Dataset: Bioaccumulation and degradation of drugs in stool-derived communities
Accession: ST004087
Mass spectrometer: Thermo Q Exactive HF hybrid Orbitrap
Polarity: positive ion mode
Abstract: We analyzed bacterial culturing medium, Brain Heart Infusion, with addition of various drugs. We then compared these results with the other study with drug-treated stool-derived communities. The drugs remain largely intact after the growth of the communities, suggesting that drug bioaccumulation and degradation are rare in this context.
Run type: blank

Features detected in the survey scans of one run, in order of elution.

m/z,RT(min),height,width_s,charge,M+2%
137.0710,1.23,6.8e4,11,-,-
159.0305,1.23,6.3e4,6,-,-
309.2274,1.23,4.9e4,3,-,-
137.1074,1.23,1.7e5,9,-,-
415.2118,1.23,9.0e4,18,-,-
93.0742,1.23,6.5e4,2,-,-
190.9786,1.23,5.2e4,13,-,-
209.1536,1.24,8.8e4,43,-,-
394.3530,1.24,7.5e4,28,-,-
112.1124,1.24,5.7e4,7,-,-
433.8196,1.24,5.5e4,2,-,-
300.2019,1.25,7.2e4,11,-,-
345.8475,1.25,5.4e4,7,-,-
229.1548,1.25,5.3e4,6,-,-
311.1852,1.25,4.9e4,7,-,-
124.0946,1.25,6.9e4,4,-,-
230.2479,1.25,5.6e4,11,-,-
215.1182,1.25,5.3e4,6,-,-
254.1610,1.25,4.2e4,2,-,-
138.0551,1.26,8.4e4,28,-,-
214.0704,1.26,7.6e4,7,-,-
235.1540,1.26,7.5e4,32,-,-
263.0580,1.26,6.0e4,8,-,-
197.1676,1.26,5.6e4,7,-,-
182.1541,1.27,4.0e5,11,1,-
152.0820,1.27,6.8e4,5,-,-
77.0395,1.27,1.2e5,5,-,-
117.0661,1.27,7.5e4,15,-,-
351.2355,1.27,6.4e4,4,-,-
224.9887,1.27,5.6e4,5,-,-
306.9023,1.27,5.6e4,5,-,-
199.1443,1.27,5.2e4,3,-,-
186.1490,1.28,2.4e5,98,-,-
165.1136,1.28,2.0e5,76,-,-
214.1016,1.28,1.3e5,2,-,-
124.0925,1.28,8.1e4,7,-,-
330.2641,1.28,7.0e4,15,-,-
188.1070,1.28,5.9e4,8,-,-
99.0139,1.29,7.4e4,3,-,-
225.0152,1.29,4.7e4,3,-,-
196.1613,1.29,1.4e5,12,-,-
114.1280,1.29,7.2e4,24,-,-
132.1087,1.30,9.7e4,4,-,-
308.8581,1.30,7.9e4,9,-,-
228.2324,1.30,7.2e4,32,-,-
201.9993,1.30,6.6e4,7,-,-
133.0992,1.30,5.6e4,16,-,-
100.0397,1.30,4.6e4,2,-,-
218.1541,1.31,4.2e5,86,1,-
196.1546,1.31,1.1e5,22,-,-
122.0715,1.31,6.4e4,3,-,-
196.0482,1.31,5.8e4,3,-,-
163.0978,1.31,5.8e4,9,-,-
168.1384,1.31,5.5e4,5,-,-
171.1130,1.31,5.0e4,4,-,-
183.6808,1.31,4.6e4,3,-,-
232.9888,1.32,8.2e4,17,-,-
226.1802,1.32,7.0e4,10,-,-
83.0860,1.32,5.7e4,8,-,-
169.1224,1.32,5.0e4,5,-,-
182.2934,1.32,3.9e4,3,-,-
139.0503,1.32,1.3e5,15,-,-
131.9301,1.32,1.2e5,47,-,-
77.0394,1.32,1.2e5,2,-,-
199.0803,1.32,9.8e4,7,-,-
145.0721,1.32,7.6e4,7,-,-
159.1211,1.32,6.9e4,20,-,-
280.1627,1.32,6.1e4,10,-,-
212.1492,1.32,4.8e4,5,-,-
189.1486,1.32,4.7e4,3,-,-
112.0396,1.32,4.5e4,4,-,-
214.1017,1.33,1.5e5,2,-,-
179.0638,1.33,1.0e5,11,-,-
295.8706,1.33,5.2e4,3,-,-
170.1540,1.34,6.0e5,8,1,-
337.1212,1.34,6.1e4,5,-,-
197.0646,1.34,5.2e4,3,-,-
102.1091,1.34,4.9e4,10,-,-
171.9930,1.34,5.6e4,3,-,-
111.9847,1.34,5.3e4,10,-,-
139.0754,1.34,5.3e4,2,-,-
143.9810,1.35,7.2e4,8,-,-
148.1122,1.35,6.5e4,7,-,-
94.0655,1.36,1.3e5,35,-,-
208.1275,1.36,1.2e5,49,-,-
179.1431,1.36,1.0e5,12,-,-
264.1959,1.36,7.1e4,8,-,-
310.2225,1.36,6.1e4,7,-,-
195.0880,1.36,5.8e4,3,-,-
253.1799,1.36,5.8e4,6,-,-
201.9990,1.36,4.8e4,3,-,-
152.0820,1.36,4.8e4,5,-,-
153.1275,1.36,1.3e5,10,-,-
336.3109,1.36,1.2e5,27,-,-
196.1186,1.36,1.0e5,63,-,-
251.0470,1.36,9.0e4,38,-,-
408.3685,1.36,5.8e4,13,-,-
214.9701,1.36,5.3e4,6,-,-
259.1476,1.36,5.2e4,3,-,-
356.2796,1.36,5.1e4,3,-,-
288.1959,1.37,6.0e5,7,1,-
663.4539,1.37,1.8e5,46,-,-
282.2064,1.37,1.3e5,4,-,-
241.0020,1.37,9.0e4,51,-,-
155.1067,1.37,8.3e4,35,-,-
272.1504,1.37,7.7e4,10,-,-
212.1032,1.37,7.1e4,8,-,-
358.2013,1.37,6.9e4,12,-,-
222.0164,1.37,5.1e4,3,-,-
102.1469,1.37,4.9e4,2,-,-
207.1242,1.38,8.3e5,69,-,-
384.3475,1.38,5.7e5,68,-,-
429.4053,1.38,1.9e5,15,-,-
196.1803,1.38,1.8e5,43,-,-
144.1384,1.38,1.6e5,18,-,-
192.1020,1.38,1.2e5,34,-,-
460.2695,1.38,1.0e5,15,-,-
189.1234,1.38,9.0e4,10,-,-
380.3372,1.38,7.4e4,27,-,-
199.1442,1.38,6.6e4,10,-,-
214.1095,1.38,5.3e4,2,-,-
230.0845,1.38,4.8e4,5,-,-
610.1840,1.38,4.5e4,3,-,-
198.1768,1.39,2.0e5,12,-,-
212.1646,1.39,1.3e5,13,-,-
406.3292,1.39,8.6e4,20,-,-
112.1123,1.39,6.0e4,4,-,-
83.0860,1.39,5.9e4,7,-,-
131.1180,1.39,5.4e4,5,-,-
208.1546,1.39,5.3e4,5,-,-
304.9167,1.39,7.7e4,5,-,-
180.1020,1.39,7.5e4,17,-,-
139.9981,1.40,9.9e4,5,-,-
182.9411,1.40,9.3e4,9,-,-
415.2116,1.40,8.7e4,21,-,-
174.1278,1.40,8.4e4,51,-,-
101.1077,1.40,6.0e4,8,-,-
393.2198,1.40,5.6e4,5,-,-
263.0248,1.40,5.3e4,2,-,-
73.0653,1.40,3.6e4,2,-,-
96.0812,1.41,6.0e4,2,-,-
172.0969,1.41,4.5e4,7,-,-
112.0508,1.41,5.5e4,24,-,-
149.1172,1.41,5.4e4,5,-,-
82.0656,1.41,5.3e4,8,-,-
193.9593,1.42,1.2e5,18,-,-
197.1668,1.42,5.2e4,4,-,-
263.0577,1.42,4.9e4,6,-,-
98.9846,1.42,4.5e4,2,-,-
181.1335,1.42,4.2e4,2,-,-
344.2282,1.43,5.6e4,4,-,-
177.1486,1.43,5.3e4,5,-,-
62.0436,1.43,4.7e4,2,-,-
167.1009,1.43,2.3e5,50,-,-
77.0395,1.43,1.5e5,11,-,-
218.9813,1.43,8.7e4,34,-,-
132.1074,1.43,8.1e4,2,-,-
109.1015,1.43,7.0e4,20,-,-
271.1666,1.43,6.5e4,8,-,-
159.0305,1.43,5.5e4,2,-,-
318.1185,1.43,4.8e4,7,-,-
102.1470,1.43,4.6e4,5,-,-
198.2361,1.43,4.5e4,7,-,-
680.4806,1.44,2.7e5,58,-,-
664.4570,1.44,8.7e4,29,-,-
194.0814,1.44,8.0e4,33,-,-
214.0704,1.44,7.6e4,11,-,-
181.1224,1.44,5.8e4,3,-,-
151.0866,1.44,5.0e4,3,-,-
96.9722,1.44,4.7e4,4,-,-
169.1224,1.44,4.1e4,3,-,-
193.1085,1.45,1.9e5,10,-,-
159.1210,1.45,8.3e4,21,-,-
302.3054,1.45,6.4e4,2,-,-
171.9931,1.45,6.3e4,4,-,-
188.1283,1.45,5.8e4,12,-,-
100.0396,1.45,5.2e4,6,-,-
178.0356,1.45,4.9e4,3,-,-
143.9810,1.45,4.9e4,4,-,-
338.3419,1.45,5.3e5,50,-,-
191.9622,1.45,3.2e5,33,-,-
87.0921,1.45,8.7e4,39,-,-
182.0222,1.45,7.4e4,5,-,-
208.1908,1.45,6.5e4,10,-,-
155.9855,1.45,5.9e4,8,-,-
93.0742,1.45,5.7e4,3,-,-
249.2062,1.45,5.3e4,6,-,-
188.1069,1.45,5.3e4,4,-,-
345.8476,1.45,5.1e4,2,-,-
385.3508,1.46,1.6e5,39,-,-
183.9837,1.46,1.0e5,12,-,-
215.9799,1.46,9.5e4,25,-,-
182.9987,1.46,6.5e4,9,-,-
207.1592,1.46,6.1e4,3,-,-
251.1279,1.46,5.6e4,3,-,-
218.0111,1.46,5.2e4,5,-,-
262.1803,1.47,1.3e5,8,-,-
200.1921,1.47,8.2e4,20,-,-
146.0601,1.47,8.0e4,15,-,-
358.9623,1.47,6.8e4,9,-,-
208.1697,1.47,5.8e4,3,-,-
482.4053,1.47,5.6e4,7,-,-
167.1068,1.47,5.6e4,4,-,-
190.1226,1.47,4.0e4,3,-,-
388.3424,1.48,5.9e4,5,-,-
198.1330,1.48,5.6e4,4,-,-
242.0222,1.48,4.8e4,7,-,-
158.1541,1.48,6.2e5,84,-,-
116.0821,1.48,9.9e4,37,-,-
205.0861,1.48,8.9e4,13,-,-
138.1027,1.48,8.9e4,11,-,-
190.9670,1.48,8.3e4,12,-,-
267.1720,1.48,7.7e4,25,-,-
313.9289,1.48,7.3e4,13,-,-
330.2640,1.48,7.1e4,12,-,-
199.1693,1.48,5.2e4,4,-,-
280.1626,1.48,4.1e4,5,-,-
143.1261,1.48,3.7e4,2,-,-
183.9844,1.49,1.3e5,3,-,-
170.9611,1.49,8.0e4,35,-,-
226.1803,1.49,7.0e4,12,-,-
364.3424,1.49,5.2e4,4,-,-
385.2456,1.50,1.2e5,16,-,-
536.1657,1.50,8.3e4,27,-,-
214.1086,1.50,6.9e4,7,-,-
126.0916,1.50,6.2e4,14,-,-
171.1128,1.50,5.9e4,5,-,-
167.1179,1.50,4.7e4,5,-,-
326.2535,1.50,4.1e4,4,-,-
244.1908,1.50,1.0e5,16,-,-
282.2793,1.50,8.1e4,22,-,-
351.2356,1.50,7.4e4,7,-,-
174.9571,1.50,6.4e4,17,-,-
119.0853,1.50,6.3e4,6,-,-
190.0976,1.50,5.7e4,7,-,-
99.5126,1.50,5.1e4,2,-,-
161.1174,1.50,4.6e4,3,-,-
72.0449,1.52,2.1e5,34,-,-
160.9728,1.52,6.9e4,10,-,-
311.1853,1.52,6.7e4,10,-,-
141.0911,1.52,4.8e4,6,-,-
133.0319,1.52,6.8e4,22,-,-
350.3268,1.52,6.2e4,3,-,-
308.8581,1.52,4.7e4,3,-,-
214.1017,1.53,1.5e5,5,-,-
99.0140,1.54,8.9e4,18,-,-
117.1024,1.54,8.1e4,34,-,-
386.8742,1.54,7.3e4,8,-,-
158.0966,1.54,5.8e4,7,-,-
164.1432,1.54,4.3e4,2,-,-
150.1278,1.54,7.2e4,27,-,-
122.0715,1.54,5.6e4,5,-,-
152.9950,1.54,5.5e4,3,-,-
169.1225,1.54,3.8e4,4,-,-
294.2066,1.55,9.0e4,44,-,-
216.1384,1.55,8.2e4,19,-,-
273.0533,1.55,7.1e4,20,-,-
215.1180,1.55,6.7e4,4,-,-
132.0657,1.55,6.0e4,10,-,-
157.1417,1.55,5.1e4,7,-,-
225.0151,1.55,4.7e4,8,-,-
149.1173,1.55,4.6e4,5,-,-
337.1212,1.55,4.2e4,2,-,-
125.0844,1.56,9.4e4,4,-,-
168.1231,1.56,8.9e4,24,-,-
184.1333,1.56,5.4e4,5,-,-
189.1486,1.56,5.0e4,5,-,-
158.1177,1.57,6.6e5,120,-,-
133.9271,1.57,4.2e4,5,-,-
182.9757,1.57,1.6e5,17,-,-
139.0867,1.57,9.3e4,55,-,-
272.1505,1.57,7.3e4,11,-,-
213.1231,1.57,5.8e4,3,-,-
190.1227,1.57,5.2e4,4,-,-
176.1435,1.57,4.9e4,2,-,-
206.0669,1.57,4.3e4,3,-,-
107.0706,1.58,8.3e5,115,-,-
228.1960,1.58,2.9e5,66,-,-
143.0816,1.58,2.5e5,53,-,-
196.2217,1.58,9.0e4,10,-,-
171.1381,1.58,9.0e4,39,-,-
89.0714,1.58,8.3e4,33,-,-
168.1384,1.58,7.6e4,15,-,-
309.2273,1.58,6.2e4,9,-,-
83.0859,1.58,6.2e4,3,-,-
157.0973,1.58,6.0e4,10,-,-
254.1400,1.58,5.9e4,6,-,-
98.9846,1.58,5.5e4,8,-,-
118.0687,1.58,5.4e4,5,-,-
182.9702,1.58,5.1e4,3,-,-
133.0994,1.58,4.7e4,5,-,-
124.0945,1.59,8.6e4,10,-,-
205.0859,1.59,5.9e4,5,-,-
200.9723,1.59,5.6e4,4,-,-
153.0660,1.59,5.6e4,3,-,-
178.0355,1.59,5.5e4,6,-,-
345.8480,1.59,4.7e4,4,-,-
143.9809,1.59,3.9e4,3,-,-
140.0707,1.59,1.0e5,28,-,-
184.9895,1.59,8.2e4,27,-,-
215.9798,1.59,7.9e4,6,-,-
201.9990,1.59,7.6e4,14,-,-
112.0509,1.59,6.9e4,3,-,-
145.1224,1.59,4.8e4,3,-,-
224.9883,1.59,4.6e4,3,-,-
181.1335,1.59,3.8e4,5,-,-
250.9727,1.60,1.2e5,28,-,-
207.1593,1.60,7.6e4,4,-,-
141.0660,1.60,7.4e4,27,-,-
153.0911,1.60,6.4e4,7,-,-
198.1336,1.60,4.5e4,3,-,-
242.2843,1.61,2.2e5,20,-,-
249.1347,1.61,1.7e5,12,-,-
139.0503,1.61,1.4e5,19,-,-
300.2018,1.61,1.1e5,21,-,-
231.1433,1.61,7.9e4,13,-,-
190.0976,1.61,7.3e4,9,-,-
358.2013,1.61,7.1e4,8,-,-
207.0878,1.61,6.7e4,2,-,-
196.1557,1.61,6.2e4,6,-,-
182.0222,1.61,5.5e4,6,-,-
173.0008,1.61,5.4e4,10,-,-
130.1228,1.61,1.4e5,7,-,-
197.1675,1.61,9.0e4,23,-,-
151.0866,1.61,6.5e4,5,-,-
388.2543,1.61,6.5e4,9,-,-
172.0969,1.61,4.6e4,7,-,-
235.1693,1.63,8.5e4,3,-,-
256.1755,1.63,7.5e4,10,-,-
371.3156,1.63,7.1e4,10,-,-
156.1020,1.63,7.0e4,28,-,-
73.0653,1.63,6.5e4,5,-,-
242.0222,1.63,5.2e4,7,-,-
396.9030,1.63,2.3e5,27,-,-
99.0140,1.63,1.0e5,4,-,-
194.1176,1.63,6.2e4,5,-,-
259.1476,1.63,4.6e4,4,-,-
123.0919,1.64,4.0e5,73,-,-
116.1072,1.64,3.5e5,25,-,-
478.8229,1.64,1.2e5,25,-,-
181.1628,1.64,1.2e5,37,-,-
96.9722,1.64,7.7e4,7,-,-
344.2281,1.64,7.4e4,10,-,-
280.1625,1.64,6.4e4,3,-,-
263.0577,1.64,5.5e4,8,-,-
264.8732,1.64,4.9e4,4,-,-
83.0608,1.65,7.4e5,58,-,-
148.0969,1.65,3.4e5,4,-,-
182.9776,1.65,1.8e5,5,-,-
102.0665,1.65,8.9e4,10,-,-
171.9930,1.65,8.5e4,11,-,-
134.1063,1.65,6.7e4,16,-,-
304.9021,1.65,6.2e4,5,-,-
188.1283,1.65,6.0e4,8,-,-
281.2951,1.65,6.0e4,5,-,-
99.0807,1.65,5.2e4,4,-,-
119.0854,1.65,4.5e4,4,-,-
214.0307,1.66,1.1e5,15,-,-
100.9326,1.66,1.0e5,25,-,-
137.0710,1.66,8.2e4,31,-,-
161.9697,1.66,8.2e4,14,-,-
117.0742,1.66,7.0e4,4,-,-
158.0965,1.66,6.7e4,3,-,-
112.1123,1.66,5.7e4,3,-,-
92.0373,1.66,4.8e5,33,-,-
199.9754,1.66,3.7e5,70,-,-
147.9837,1.66,9.2e4,13,-,-
291.8847,1.66,8.3e4,10,-,-
138.0550,1.66,7.0e4,13,-,-
96.0811,1.66,5.0e4,6,-,-
98.0716,1.67,3.1e5,20,-,-
110.0603,1.67,2.8e5,7,-,-
142.9620,1.67,2.3e5,9,-,-
182.9948,1.67,2.0e5,25,-,-
69.0452,1.67,1.3e5,3,-,-
239.1489,1.67,1.3e5,11,-,-
139.9987,1.67,1.2e5,21,-,-
168.0656,1.67,1.1e5,5,-,-
117.0661,1.67,9.9e4,10,-,-
186.1853,1.67,9.7e4,30,-,-
271.1666,1.67,7.2e4,15,-,-
96.9616,1.67,7.1e4,12,-,-
201.9991,1.67,6.8e4,5,-,-
173.1284,1.67,6.3e4,3,-,-
182.0813,1.68,2.0e5,31,-,-
354.9321,1.68,1.4e5,14,-,-
277.1912,1.68,1.2e5,10,-,-
185.1285,1.68,8.3e4,23,-,-
133.0609,1.68,8.1e4,23,-,-
400.8454,1.68,7.6e4,20,-,-
243.1342,1.68,7.1e4,2,-,-
134.0601,1.68,6.3e4,6,-,-
141.1386,1.68,5.2e4,3,-,-
307.8998,1.68,1.5e5,11,-,-
231.1235,1.68,1.4e5,11,-,-
313.9289,1.68,1.0e5,25,-,-
134.0450,1.68,6.7e4,37,-,-
111.9847,1.68,5.9e4,13,-,-
88.0761,1.69,4.9e5,78,-,-
182.9757,1.69,2.1e5,12,-,-
